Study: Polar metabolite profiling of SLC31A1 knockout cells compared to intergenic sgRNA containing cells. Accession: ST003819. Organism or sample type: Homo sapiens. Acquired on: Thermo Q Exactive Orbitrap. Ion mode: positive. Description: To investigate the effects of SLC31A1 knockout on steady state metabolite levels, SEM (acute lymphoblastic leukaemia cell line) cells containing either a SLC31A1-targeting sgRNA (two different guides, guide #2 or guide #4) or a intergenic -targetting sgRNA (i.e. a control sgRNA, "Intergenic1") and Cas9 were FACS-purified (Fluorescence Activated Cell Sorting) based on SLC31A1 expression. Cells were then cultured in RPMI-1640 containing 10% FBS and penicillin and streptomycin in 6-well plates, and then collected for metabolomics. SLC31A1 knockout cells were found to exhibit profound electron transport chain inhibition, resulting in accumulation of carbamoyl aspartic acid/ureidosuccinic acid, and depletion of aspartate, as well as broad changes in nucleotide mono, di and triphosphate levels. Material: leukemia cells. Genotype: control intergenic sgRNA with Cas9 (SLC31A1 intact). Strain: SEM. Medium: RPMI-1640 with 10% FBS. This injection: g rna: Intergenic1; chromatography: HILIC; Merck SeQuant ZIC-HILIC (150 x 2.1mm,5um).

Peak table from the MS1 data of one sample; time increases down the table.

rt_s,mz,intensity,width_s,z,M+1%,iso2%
26,85.076,1.3e6,11,1,4,-
26,172.133,9.9e5,15,-,-,-
26,103.087,4.2e5,11,-,-,-
26,119.081,2.4e5,24,-,-,-
43,172.133,9.6e5,11,-,-,-
43,85.076,8.3e5,12,-,-,-
45,103.087,2.6e5,12,-,-,-
62,237.196,1.4e6,70,1,16,-
78,85.076,8.0e5,10,-,-,-
78,103.087,2.3e5,11,-,-,-
90,87.623,6.7e5,5,-,-,-
90,577.518,3.5e5,17,-,-,-
90,84.283,3.2e5,9,-,-,-
90,930.605,2.9e5,12,1,72,-
90,385.273,2.8e5,8,-,-,-
91,836.539,1.6e6,8,1,55,-
91,902.392,1.5e6,10,1,68,21
91,627.533,1.4e6,13,1,45,27
91,838.557,1.4e6,10,1,57,-
91,887.562,8.0e5,12,1,63,-
91,814.559,7.9e5,12,1,41,-
91,902.574,6.4e5,12,1,54,-
91,788.540,6.4e5,10,1,49,-
91,884.541,4.4e5,7,1,72,59
91,812.543,4.2e5,10,1,49,-
91,869.371,3.2e5,5,-,-,-
91,625.518,3.0e5,6,-,-,-
91,612.555,2.9e5,7,-,-,-
91,865.575,2.2e5,6,-,-,-
92,700.570,9.6e5,15,-,-,-
92,680.478,9.4e5,10,1,41,-
92,885.365,8.8e5,8,1,58,-
92,538.519,8.8e5,14,1,40,-
92,672.270,7.0e5,13,-,-,-
92,777.557,6.9e5,7,-,-,-
92,748.523,6.9e5,20,1,54,-
92,797.585,6.6e5,18,-,-,-
92,882.598,5.3e5,14,-,-,-
92,762.528,4.9e5,18,1,49,105
92,822.594,4.3e5,9,-,-,-
92,878.567,4.3e5,13,-,-,-
92,90.177,3.7e5,5,-,-,-
92,530.403,3.4e5,5,-,-,-
92,87.175,3.3e5,5,-,-,-
92,688.264,2.8e5,10,-,-,-
92,558.433,2.6e5,8,-,-,-
92,779.539,2.5e5,10,-,-,-
92,668.400,2.4e5,5,-,-,-
92,928.590,2.3e5,10,1,75,-
92,952.572,2.2e5,7,-,-,-
94,766.534,2.3e6,22,-,-,-
94,654.331,2.1e6,12,1,48,-
94,856.581,1.9e6,15,1,54,70
94,792.588,1.8e6,14,1,52,-
94,854.567,1.7e6,12,1,48,-
94,793.554,1.2e6,16,-,-,-
94,663.453,1.1e6,10,1,61,-
94,830.568,1.1e6,12,-,-,-
94,89.842,9.4e5,14,-,-,-
94,880.584,8.6e5,16,1,48,-
94,804.551,8.5e5,16,1,72,-
94,658.290,8.2e5,10,1,31,-
94,725.529,7.8e5,15,-,-,-
94,605.550,6.9e5,15,1,48,-
94,820.580,5.5e5,10,-,-,-
94,691.312,5.1e5,9,-,-,-
94,81.505,5.1e5,8,-,-,-
94,78.174,4.9e5,6,-,-,-
94,92.508,4.4e5,14,-,-,-
94,86.951,4.2e5,8,-,-,-
94,738.540,4.1e5,10,-,-,-
94,544.418,4.1e5,8,-,-,-
94,429.372,3.8e5,5,-,-,-
94,684.201,3.7e5,8,-,-,-
94,852.551,3.7e5,8,-,-,-
94,531.407,3.4e5,9,-,-,-
94,84.396,3.2e5,6,-,-,-
94,646.255,3.1e5,10,-,-,-
94,92.844,2.7e5,14,-,-,-
94,92.620,2.4e5,7,-,-,-
94,89.729,2.4e5,6,-,-,-
94,684.553,2.3e5,8,-,-,-
95,838.629,2.0e6,17,1,54,-
95,756.551,2.0e6,18,-,-,-
95,820.619,1.8e6,18,-,-,-
95,101.071,1.8e6,5,-,-,-
95,112.087,1.6e6,5,-,-,-
95,770.563,1.5e6,23,-,-,-
95,98.071,1.5e6,6,-,-,-
95,73.076,1.5e6,7,-,-,-
95,800.614,1.4e6,22,-,-,-
95,769.590,1.3e6,22,-,-,-
95,190.050,1.2e6,9,-,-,-
95,140.082,1.2e6,5,-,-,-
95,676.300,1.0e6,10,-,-,-
95,90.066,9.6e5,17,-,-,-
95,860.612,9.1e5,15,1,85,-
95,137.082,8.0e5,6,-,-,-
95,823.637,7.6e5,13,-,-,-
95,84.507,7.3e5,8,-,-,-
